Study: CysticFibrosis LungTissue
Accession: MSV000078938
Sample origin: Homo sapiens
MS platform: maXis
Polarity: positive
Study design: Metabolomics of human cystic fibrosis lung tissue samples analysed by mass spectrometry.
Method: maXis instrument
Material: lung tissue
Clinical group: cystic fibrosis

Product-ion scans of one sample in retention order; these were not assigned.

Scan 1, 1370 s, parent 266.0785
| m/z | rel. int. |
|---|---|
| 97.992 | 25 |
| 130.065 | 100 |
| 142.018 | 33 |
| 145.080 | 19 |
| 159.092 | 76 |
| 188.068 | 42 |
| 201.108 | 19 |
| 205.095 | 21 |
| 212.046 | 21 |
| 230.048 | 51 |
| 241.065 | 47 |
| 248.060 | 48 |
| 259.076 | 43 |
| 266.081 | 29 |

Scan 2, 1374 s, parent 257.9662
| m/z | rel. int. |
|---|---|
| 140.914 | 12 |
| 142.982 | 12 |
| 174.027 | 12 |
| 198.933 | 50 |
| 199.924 | 14 |
| 212.919 | 16 |
| 215.043 | 13 |
| 216.941 | 35 |
| 230.926 | 13 |
| 234.953 | 100 |
| 235.953 | 23 |
| 236.950 | 12 |
| 252.960 | 32 |
| 254.963 | 13 |

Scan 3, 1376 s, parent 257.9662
| m/z | rel. int. |
|---|---|
| 124.977 | 14 |
| 140.913 | 12 |
| 158.930 | 31 |
| 198.929 | 34 |
| 200.923 | 10 |
| 210.924 | 13 |
| 212.923 | 18 |
| 216.939 | 40 |
| 232.929 | 18 |
| 234.951 | 100 |
| 235.953 | 17 |
| 236.945 | 19 |
| 252.955 | 10 |
| 257.969 | 11 |

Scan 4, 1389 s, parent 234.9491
| m/z | rel. int. |
|---|---|
| 143.947 | 10 |
| 150.971 | 10 |
| 186.933 | 10 |
| 193.956 | 18 |
| 194.953 | 14 |
| 198.931 | 27 |
| 199.930 | 14 |
| 200.943 | 18 |
| 203.947 | 10 |
| 204.942 | 13 |
| 209.950 | 11 |
| 216.943 | 25 |
| 230.926 | 10 |
| 234.952 | 100 |

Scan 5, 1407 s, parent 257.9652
| m/z | rel. int. |
|---|---|
| 124.975 | 17 |
| 158.928 | 13 |
| 194.910 | 18 |
| 198.930 | 41 |
| 202.931 | 15 |
| 212.920 | 16 |
| 216.939 | 57 |
| 217.944 | 15 |
| 232.929 | 21 |
| 234.949 | 100 |
| 235.952 | 21 |
| 236.953 | 17 |
| 252.954 | 29 |
| 257.964 | 22 |

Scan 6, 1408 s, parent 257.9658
| m/z | rel. int. |
|---|---|
| 158.927 | 21 |
| 186.919 | 14 |
| 198.929 | 61 |
| 212.919 | 14 |
| 216.940 | 34 |
| 218.936 | 12 |
| 230.927 | 26 |
| 232.934 | 13 |
| 234.951 | 100 |
| 234.987 | 13 |
| 236.948 | 28 |
| 252.955 | 20 |
| 254.936 | 12 |
| 257.966 | 15 |

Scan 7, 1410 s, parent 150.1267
| m/z | rel. int. |
|---|---|
| 80.869 | 5 |
| 90.128 | 5 |
| 91.047 | 5 |
| 110.012 | 4 |
| 116.933 | 7 |
| 120.082 | 13 |
| 128.021 | 4 |
| 130.010 | 7 |
| 134.054 | 5 |
| 134.094 | 19 |
| 134.944 | 7 |
| 135.104 | 100 |
| 136.108 | 7 |
| 150.128 | 45 |

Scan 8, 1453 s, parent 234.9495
| m/z | rel. int. |
|---|---|
| 152.957 | 12 |
| 158.929 | 22 |
| 164.928 | 15 |
| 178.925 | 11 |
| 182.931 | 12 |
| 194.910 | 22 |
| 198.930 | 67 |
| 200.947 | 19 |
| 202.957 | 16 |
| 212.920 | 12 |
| 216.941 | 27 |
| 230.933 | 12 |
| 232.932 | 12 |
| 234.951 | 100 |

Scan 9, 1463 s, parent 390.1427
| m/z | rel. int. |
|---|---|
| 141.023 | 32 |
| 153.092 | 41 |
| 196.053 | 30 |
| 199.022 | 100 |
| 217.123 | 53 |
| 223.077 | 30 |
| 275.063 | 34 |
| 284.076 | 82 |
| 328.887 | 31 |
| 329.897 | 31 |
| 336.921 | 32 |
| 359.879 | 29 |
| 364.905 | 31 |
| 368.024 | 33 |

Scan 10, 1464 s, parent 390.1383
| m/z | rel. int. |
|---|---|
| 177.126 | 36 |
| 196.016 | 32 |
| 196.055 | 46 |
| 199.023 | 100 |
| 205.061 | 37 |
| 215.074 | 28 |
| 217.120 | 68 |
| 262.076 | 33 |
| 275.067 | 43 |
| 284.072 | 51 |
| 293.078 | 67 |
| 302.129 | 40 |
| 321.383 | 27 |
| 346.893 | 39 |

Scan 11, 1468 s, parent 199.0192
| m/z | rel. int. |
|---|---|
| 116.931 | 13 |
| 120.955 | 37 |
| 125.013 | 11 |
| 134.942 | 10 |
| 138.963 | 62 |
| 139.963 | 14 |
| 156.972 | 100 |
| 157.999 | 12 |
| 158.970 | 15 |
| 170.961 | 14 |
| 174.978 | 64 |
| 175.982 | 10 |
| 176.981 | 12 |
| 179.986 | 14 |

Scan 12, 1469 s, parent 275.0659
| m/z | rel. int. |
|---|---|
| 168.921 | 9 |
| 196.060 | 9 |
| 198.930 | 24 |
| 199.930 | 16 |
| 205.066 | 9 |
| 214.065 | 12 |
| 216.941 | 34 |
| 223.073 | 14 |
| 234.952 | 100 |
| 235.951 | 25 |
| 252.962 | 28 |
| 257.967 | 36 |
| 262.063 | 11 |
| 269.102 | 10 |

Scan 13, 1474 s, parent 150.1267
| m/z | rel. int. |
|---|---|
| 107.072 | 7 |
| 110.004 | 7 |
| 115.965 | 10 |
| 116.931 | 17 |
| 120.078 | 20 |
| 121.087 | 6 |
| 124.973 | 8 |
| 128.014 | 9 |
| 134.097 | 25 |
| 134.893 | 7 |
| 134.939 | 23 |
| 135.105 | 100 |
| 136.107 | 14 |
| 150.128 | 97 |

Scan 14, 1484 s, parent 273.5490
| m/z | rel. int. |
|---|---|
| 162.916 | 6 |
| 198.930 | 25 |
| 216.943 | 39 |
| 217.944 | 7 |
| 232.930 | 8 |
| 234.952 | 100 |
| 235.945 | 9 |
| 239.960 | 7 |
| 248.937 | 7 |
| 250.931 | 8 |
| 252.958 | 17 |
| 257.968 | 33 |
| 260.909 | 11 |
| 269.928 | 6 |

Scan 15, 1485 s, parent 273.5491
| m/z | rel. int. |
|---|---|
| 134.944 | 9 |
| 140.915 | 8 |
| 158.931 | 13 |
| 180.946 | 9 |
| 198.929 | 35 |
| 214.915 | 10 |
| 215.897 | 7 |
| 216.943 | 60 |
| 223.937 | 13 |
| 234.952 | 100 |
| 248.945 | 14 |
| 252.963 | 14 |
| 257.968 | 31 |
| 269.922 | 13 |

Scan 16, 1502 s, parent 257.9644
| m/z | rel. int. |
|---|---|
| 112.925 | 13 |
| 140.916 | 21 |
| 194.905 | 12 |
| 195.912 | 13 |
| 196.919 | 13 |
| 198.928 | 27 |
| 216.941 | 39 |
| 218.946 | 14 |
| 230.925 | 16 |
| 231.932 | 15 |
| 232.928 | 14 |
| 234.949 | 100 |
| 235.940 | 15 |
| 236.946 | 17 |

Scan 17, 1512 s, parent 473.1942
| m/z | rel. int. |
|---|---|
| 195.031 | 54 |
| 289.317 | 81 |
| 345.158 | 62 |
| 380.870 | 65 |
| 395.860 | 70 |
| 412.883 | 100 |
| 414.865 | 95 |
| 425.833 | 92 |
| 426.852 | 57 |
| 430.853 | 54 |
| 434.826 | 57 |
| 446.828 | 61 |
| 447.854 | 65 |
| 454.791 | 54 |

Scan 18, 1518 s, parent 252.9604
| m/z | rel. int. |
|---|---|
| 140.916 | 11 |
| 158.928 | 12 |
| 176.902 | 13 |
| 176.938 | 11 |
| 194.910 | 22 |
| 198.927 | 45 |
| 216.942 | 45 |
| 218.937 | 11 |
| 221.931 | 13 |
| 230.928 | 15 |
| 232.933 | 16 |
| 234.952 | 100 |
| 239.935 | 11 |
| 248.940 | 23 |

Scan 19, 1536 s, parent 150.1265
| m/z | rel. int. |
|---|---|
| 105.070 | 5 |
| 115.971 | 5 |
| 116.933 | 13 |
| 120.079 | 12 |
| 121.091 | 4 |
| 124.971 | 5 |
| 128.018 | 4 |
| 130.005 | 5 |
| 134.099 | 21 |
| 134.940 | 14 |
| 135.105 | 100 |
| 136.104 | 10 |
| 137.985 | 5 |
| 150.128 | 44 |

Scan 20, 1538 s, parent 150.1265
| m/z | rel. int. |
|---|---|
| 106.065 | 7 |
| 110.009 | 6 |
| 110.975 | 7 |
| 115.969 | 8 |
| 116.931 | 10 |
| 120.083 | 18 |
| 121.088 | 10 |
| 128.023 | 9 |
| 130.005 | 5 |
| 134.099 | 48 |
| 134.940 | 12 |
| 135.104 | 100 |
| 136.106 | 6 |
| 150.128 | 85 |

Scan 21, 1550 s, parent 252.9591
| m/z | rel. int. |
|---|---|
| 194.909 | 22 |
| 198.933 | 58 |
| 200.946 | 27 |
| 204.920 | 15 |
| 211.941 | 14 |
| 214.916 | 14 |
| 216.938 | 55 |
| 217.929 | 13 |
| 221.925 | 25 |
| 230.931 | 31 |
| 234.951 | 100 |
| 239.933 | 13 |
| 248.940 | 16 |
| 252.958 | 15 |

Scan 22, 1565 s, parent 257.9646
| m/z | rel. int. |
|---|---|
| 158.928 | 13 |
| 198.931 | 48 |
| 200.923 | 11 |
| 212.916 | 12 |
| 214.913 | 13 |
| 216.942 | 27 |
| 230.932 | 10 |
| 232.930 | 13 |
| 234.951 | 100 |
| 235.951 | 24 |
| 236.951 | 21 |
| 248.943 | 19 |
| 252.959 | 24 |
| 253.947 | 14 |

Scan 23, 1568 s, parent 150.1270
| m/z | rel. int. |
|---|---|
| 116.933 | 11 |
| 120.082 | 23 |
| 121.091 | 6 |
| 122.092 | 5 |
| 124.929 | 6 |
| 124.973 | 12 |
| 130.010 | 4 |
| 134.098 | 31 |
| 134.944 | 11 |
| 135.105 | 100 |
| 136.107 | 14 |
| 142.984 | 11 |
| 148.109 | 5 |
| 150.128 | 52 |

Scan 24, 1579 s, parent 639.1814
| m/z | rel. int. |
|---|---|
| 102.068 | 12 |
| 114.035 | 16 |
| 115.051 | 14 |
| 122.027 | 17 |
| 133.087 | 33 |
| 143.083 | 100 |
| 146.093 | 16 |
| 160.042 | 54 |
| 177.113 | 26 |
| 201.065 | 15 |
| 221.144 | 13 |
| 259.072 | 18 |
| 428.849 | 19 |
| 639.187 | 24 |

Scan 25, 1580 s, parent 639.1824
| m/z | rel. int. |
|---|---|
| 114.036 | 19 |
| 133.087 | 20 |
| 143.082 | 100 |
| 146.091 | 18 |
| 160.043 | 57 |
| 166.092 | 15 |
| 177.113 | 14 |
| 201.064 | 15 |
| 207.054 | 14 |
| 333.092 | 17 |
| 428.854 | 15 |
| 446.877 | 16 |
| 480.158 | 13 |
| 639.183 | 16 |

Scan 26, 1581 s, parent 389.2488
| m/z | rel. int. |
|---|---|
| 282.885 | 35 |
| 300.895 | 38 |
| 310.875 | 20 |
| 318.907 | 30 |
| 320.897 | 16 |
| 328.887 | 16 |
| 329.888 | 18 |
| 332.851 | 21 |
| 336.916 | 29 |
| 346.900 | 24 |
| 350.870 | 16 |
| 364.908 | 31 |
| 365.057 | 15 |
| 389.250 | 100 |

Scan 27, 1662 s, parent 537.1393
| m/z | rel. int. |
|---|---|
| 143.080 | 6 |
| 160.041 | 9 |
| 162.056 | 9 |
| 165.064 | 20 |
| 171.059 | 19 |
| 180.071 | 8 |
| 182.026 | 48 |
| 239.042 | 22 |
| 296.072 | 7 |
| 350.102 | 10 |
| 398.079 | 100 |
| 399.082 | 16 |
| 459.128 | 6 |
| 466.111 | 7 |

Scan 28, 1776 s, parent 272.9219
| m/z | rel. int. |
|---|---|
| 176.903 | 8 |
| 198.931 | 17 |
| 214.914 | 22 |
| 216.940 | 45 |
| 221.921 | 8 |
| 223.865 | 8 |
| 234.950 | 100 |
| 249.974 | 7 |
| 252.963 | 17 |
| 257.971 | 19 |
| 260.916 | 10 |
| 261.920 | 8 |
| 261.945 | 7 |
| 262.924 | 12 |

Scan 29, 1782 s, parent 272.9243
| m/z | rel. int. |
|---|---|
| 191.904 | 9 |
| 198.929 | 32 |
| 204.933 | 12 |
| 214.918 | 18 |
| 216.941 | 45 |
| 225.904 | 9 |
| 234.952 | 100 |
| 245.904 | 9 |
| 252.929 | 14 |
| 252.963 | 22 |
| 257.971 | 42 |
| 260.909 | 15 |
| 261.915 | 16 |
| 262.918 | 13 |

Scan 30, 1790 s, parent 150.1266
| m/z | rel. int. |
|---|---|
| 92.052 | 7 |
| 93.127 | 6 |
| 94.062 | 5 |
| 106.067 | 9 |
| 110.008 | 6 |
| 116.931 | 9 |
| 120.082 | 16 |
| 121.089 | 8 |
| 122.098 | 5 |
| 134.095 | 43 |
| 134.943 | 12 |
| 135.105 | 100 |
| 136.107 | 20 |
| 150.128 | 97 |
